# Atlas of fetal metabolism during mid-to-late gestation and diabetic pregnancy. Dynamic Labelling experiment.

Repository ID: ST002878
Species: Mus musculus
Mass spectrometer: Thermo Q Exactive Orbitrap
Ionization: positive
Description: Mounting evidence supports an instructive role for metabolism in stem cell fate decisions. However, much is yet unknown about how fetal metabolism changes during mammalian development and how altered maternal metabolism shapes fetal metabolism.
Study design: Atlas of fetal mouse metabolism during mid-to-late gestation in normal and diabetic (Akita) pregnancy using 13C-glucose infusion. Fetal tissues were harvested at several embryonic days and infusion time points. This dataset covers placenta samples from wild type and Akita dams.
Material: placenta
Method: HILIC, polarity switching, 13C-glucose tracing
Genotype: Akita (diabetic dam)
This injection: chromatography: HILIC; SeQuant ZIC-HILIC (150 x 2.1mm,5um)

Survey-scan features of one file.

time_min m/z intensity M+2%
9.85 824.2435 3.3e4 -
9.85 190.1069 3.3e4 -
9.85 338.3402 3.0e4 -
9.85 120.0654 2.9e4 -
9.85 279.0922 2.7e4 -
9.85 892.2874 2.7e4 -
9.85 853.0551 2.2e4 -
9.85 154.0858 2.2e4 -
9.85 875.0378 2.2e4 -
9.85 134.0445 2.0e4 -
9.85 73.0653 1.4e4 -
9.85 423.1818 1.3e4 -
9.85 147.0800 1.2e4 -
9.85 277.0939 1.2e4 -
9.85 230.2469 1.1e4 -
9.85 427.0937 1.1e4 -
9.85 169.0854 1.1e4 -
9.85 856.6156 1.1e4 -
9.85 348.0689 1.1e4 -
9.85 856.3665 1.0e4 -
9.85 466.0120 9.7e3 -
9.85 139.0498 9.7e3 -
9.85 153.1019 9.5e3 -
9.85 226.1794 9.4e3 -
9.85 228.1225 8.6e3 -
9.85 213.1591 8.4e3 -
9.85 157.0968 8.1e3 -
9.85 821.0341 8.1e3 -
9.85 110.0965 8.0e3 -
9.85 790.8774 7.8e3 -
9.85 158.9121 7.3e3 -
9.85 220.1814 7.1e3 -
9.85 160.9665 7.0e3 -
9.85 314.1779 6.5e3 -
9.85 135.0801 6.4e3 -
9.85 283.2815 6.3e3 -
9.85 137.0648 6.1e3 -
9.85 369.0216 5.5e3 -
9.85 166.0858 4.9e3 -
9.90 142.9382 8.8e4 -
